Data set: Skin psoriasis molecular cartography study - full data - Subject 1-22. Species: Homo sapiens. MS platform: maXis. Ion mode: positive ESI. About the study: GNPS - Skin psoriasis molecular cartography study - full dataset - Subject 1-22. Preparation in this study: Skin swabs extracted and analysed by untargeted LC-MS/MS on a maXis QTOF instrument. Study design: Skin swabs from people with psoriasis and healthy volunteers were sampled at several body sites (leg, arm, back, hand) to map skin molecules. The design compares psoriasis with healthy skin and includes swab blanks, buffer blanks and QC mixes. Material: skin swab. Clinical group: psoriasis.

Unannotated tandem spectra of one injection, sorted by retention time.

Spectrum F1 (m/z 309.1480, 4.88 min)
162.066, 31
179.090, 19
209.137, 20
232.133, 16
235.071, 20
241.115, 14
252.077, 19
265.016, 11
267.098, 14
279.904, 4
286.978, 16
309.145, 100

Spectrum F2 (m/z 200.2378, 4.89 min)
99.082, 11
136.060, 2
155.098, 6
174.126, 11
200.239, 100

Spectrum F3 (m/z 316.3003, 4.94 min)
94.068, 2
95.086, 2
197.191, 6
236.245, 3
250.254, 14
251.266, 4
260.234, 3
262.256, 5
263.234, 4
278.249, 4
279.244, 3
280.263, 100
281.264, 20
282.272, 2
298.273, 42
299.280, 3

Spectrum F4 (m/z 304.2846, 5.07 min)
172.027, 74
241.169, 24
269.264, 77
281.042, 50
285.054, 46
286.278, 100
292.214, 27
299.060, 50
301.056, 63

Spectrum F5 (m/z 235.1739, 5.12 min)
86.101, 73
119.050, 60
125.034, 54
151.940, 100
212.952, 45
213.002, 85
218.047, 80
229.990, 54

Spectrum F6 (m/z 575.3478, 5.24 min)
133.085, 13
162.095, 20
171.102, 13
179.102, 15
189.112, 40
193.082, 21
226.922, 12
227.126, 100
228.135, 13
236.964, 17
245.140, 41
247.058, 18
267.172, 15
285.111, 15
286.134, 15
292.207, 15
369.222, 12
387.241, 84
388.232, 20
397.211, 19
399.255, 18
400.236, 11
415.236, 33
416.232, 11
425.311, 10
431.055, 16
437.191, 12
442.454, 12
456.334, 17
461.244, 14
492.725, 10
539.323, 43
540.315, 11
557.330, 68
558.339, 10
572.027, 15

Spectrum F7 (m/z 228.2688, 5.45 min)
141.165, 10
148.091, 17
156.971, 8
168.042, 12
170.087, 7
187.956, 7
228.270, 100

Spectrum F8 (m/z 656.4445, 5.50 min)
135.116, 4
153.089, 3
201.088, 6
212.210, 5
225.164, 5
227.121, 5
239.161, 7
242.155, 4
251.936, 4
252.270, 5
264.271, 9
282.279, 85
283.282, 22
287.061, 6
288.186, 8
300.290, 100
301.294, 6
394.992, 3
395.187, 2
445.275, 5
455.485, 3
465.315, 8
468.366, 4
470.386, 3
485.215, 4
487.039, 4
498.218, 3
528.924, 4
539.351, 3
605.334, 3
611.373, 3

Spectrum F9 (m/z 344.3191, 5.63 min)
95.085, 9
149.027, 7
173.093, 7
204.087, 8
240.920, 6
254.163, 5
254.767, 5
255.232, 100
282.281, 2
291.290, 3
309.208, 6
327.165, 8
327.245, 7
327.275, 6
329.174, 6
344.319, 95

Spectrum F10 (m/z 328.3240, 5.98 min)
97.017, 11
207.132, 13
247.174, 15
267.271, 10
277.215, 12
280.310, 13
281.292, 11
290.113, 13
290.284, 11
292.305, 11
309.964, 11
310.307, 100
311.315, 75
311.958, 3
328.323, 12

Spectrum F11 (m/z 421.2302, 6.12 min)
176.128, 17
189.115, 14
193.038, 19
198.871, 17
245.080, 16
263.160, 16
305.173, 18
321.151, 15
322.147, 12
419.153, 14
419.280, 25
421.226, 100

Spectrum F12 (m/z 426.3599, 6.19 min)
147.062, 10
242.164, 9
245.232, 9
255.118, 7
265.260, 15
273.913, 4
287.053, 8
291.678, 7
309.283, 60
310.276, 12
324.129, 6
341.190, 10
343.171, 10
371.183, 17
385.298, 6
409.057, 10
424.311, 7
426.358, 100

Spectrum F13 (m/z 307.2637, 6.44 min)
80.950, 15
95.090, 18
97.099, 20
109.098, 11
137.136, 15
153.122, 11
211.160, 9
237.185, 15
305.128, 7
305.159, 10
305.206, 19
307.267, 100

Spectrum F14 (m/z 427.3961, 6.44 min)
324.326, 100
325.332, 16
326.330, 3
427.391, 15

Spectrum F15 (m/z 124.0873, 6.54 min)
123.047, 10
123.091, 13
124.037, 15
124.087, 100

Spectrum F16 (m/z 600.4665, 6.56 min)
89.059, 10
117.091, 6
134.093, 6
169.203, 7
177.111, 18
178.112, 13
189.091, 4
207.139, 7
214.213, 6
220.160, 5
223.099, 7
255.081, 4
257.244, 11
265.161, 4
300.200, 6
301.267, 8
337.150, 6
337.251, 6
371.244, 5
395.297, 5
407.343, 4
415.260, 8
416.246, 5
420.334, 5
423.262, 5
426.311, 6
435.299, 5
440.260, 7
491.254, 6
507.276, 5
579.053, 5
581.354, 5
583.458, 15
584.445, 5
598.429, 5
600.473, 100

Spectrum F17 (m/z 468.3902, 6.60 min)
89.062, 14
123.039, 8
133.085, 7
137.054, 10
148.124, 9
177.110, 34
205.082, 9
213.219, 7
221.136, 7
254.048, 10
257.249, 7
265.156, 10
272.265, 10
283.176, 13
331.205, 6
389.241, 10
408.339, 5
426.026, 5
444.257, 6
451.363, 100
452.361, 24
453.367, 5
454.372, 6
466.278, 2
466.317, 16

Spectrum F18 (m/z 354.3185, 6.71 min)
101.043, 10
115.056, 12
131.088, 18
178.129, 14
251.176, 8
267.190, 9
293.210, 9
313.289, 52
314.292, 7
318.147, 9
321.193, 6
331.303, 100
332.302, 24
337.266, 8
349.309, 13
350.317, 4
352.244, 7
352.365, 12
354.320, 92

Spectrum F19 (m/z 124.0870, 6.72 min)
107.062, 24
124.087, 100

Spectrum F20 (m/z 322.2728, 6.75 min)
83.048, 6
98.982, 7
177.127, 6
237.234, 5
263.124, 6
305.225, 5
322.270, 100

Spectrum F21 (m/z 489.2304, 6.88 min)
97.063, 10
105.072, 100
106.072, 18
163.068, 7
175.115, 8
177.082, 4
190.169, 11
219.198, 16
231.105, 10
249.114, 14
255.129, 12
266.122, 9
345.144, 7
370.173, 7
371.235, 6
383.145, 5
419.168, 9
419.347, 5
453.364, 8
473.147, 16
474.366, 8
487.331, 9
487.367, 26

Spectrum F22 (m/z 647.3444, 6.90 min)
133.088, 7
173.122, 4
205.115, 7
240.087, 4
243.118, 3
253.104, 4
259.171, 2
286.283, 4
295.172, 3
295.204, 2
316.233, 3
341.240, 4
353.224, 5
404.315, 4
415.107, 4
435.315, 3
440.367, 1
455.343, 4
457.372, 1
460.359, 2
466.347, 5
479.337, 2
480.380, 2
490.330, 3
527.390, 4
528.403, 5
529.384, 2
542.255, 2
547.349, 1
558.023, 3
604.409, 3
627.427, 3
643.989, 3
644.487, 2
645.032, 3
647.340, 100

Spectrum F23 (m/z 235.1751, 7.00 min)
86.099, 11
222.950, 5
235.179, 100

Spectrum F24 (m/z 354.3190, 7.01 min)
96.017, 4
121.067, 6
131.090, 10
147.079, 12
149.080, 3
175.148, 3
177.139, 6
181.086, 7
205.162, 6
241.160, 5
249.075, 4
271.157, 4
295.151, 5
297.077, 4
313.185, 4
313.294, 16
329.328, 2
330.340, 3
331.302, 100
332.309, 43
333.311, 4
349.298, 4
350.315, 4
354.318, 81

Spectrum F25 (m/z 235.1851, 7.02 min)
86.096, 27
212.950, 8
235.183, 100

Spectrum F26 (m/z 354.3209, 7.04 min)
77.004, 10
83.083, 8
97.100, 9
99.060, 4
117.069, 7
117.081, 7
131.087, 11
145.098, 6
157.082, 7
230.136, 7
251.281, 7
293.776, 3
294.010, 5
313.293, 17
315.285, 6
331.303, 100
332.299, 22
333.301, 10
349.313, 4
350.311, 4
352.183, 4
354.316, 73

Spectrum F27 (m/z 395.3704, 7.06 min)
95.092, 14
145.106, 14
148.119, 11
157.100, 13
160.121, 12
168.184, 11
173.134, 8
183.114, 12
197.134, 14
199.143, 12
212.157, 9
225.258, 11
233.147, 10
233.227, 10
255.210, 9
277.054, 13
289.289, 14
297.261, 13
367.340, 13
380.150, 11
395.373, 100

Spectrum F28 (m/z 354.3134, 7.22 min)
77.004, 5
89.044, 13
95.012, 6
95.090, 4
97.044, 6
99.064, 16
125.013, 5
129.073, 7
131.089, 9
139.098, 9
147.097, 2
147.177, 3
148.089, 8
211.048, 5
211.148, 3
222.092, 2
230.194, 5
251.265, 4
285.253, 3
313.172, 5
313.291, 12
314.295, 12
319.014, 2
331.302, 78
332.306, 7
333.296, 14
333.965, 2
347.202, 6
349.310, 5
350.306, 4
352.257, 4
354.317, 100

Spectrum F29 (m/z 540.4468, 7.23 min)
89.062, 13
125.125, 11
133.087, 25
151.144, 10
173.126, 11
177.017, 3
177.082, 10
177.113, 10
191.105, 9
239.158, 13
241.245, 10
282.278, 12
323.790, 3
373.211, 3
394.332, 6
484.343, 5
497.265, 8
498.325, 6
499.282, 5
510.211, 2
517.339, 2
523.418, 100
524.414, 17
537.391, 5
540.440, 68

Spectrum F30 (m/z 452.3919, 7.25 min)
145.100, 9
151.100, 4
195.127, 5
197.229, 4
200.153, 5
209.115, 3
227.095, 4
239.152, 15
240.154, 5
282.049, 4
285.277, 3
355.139, 4
369.200, 5
435.025, 2
435.370, 100
436.321, 3
436.380, 5
437.378, 2
438.390, 3
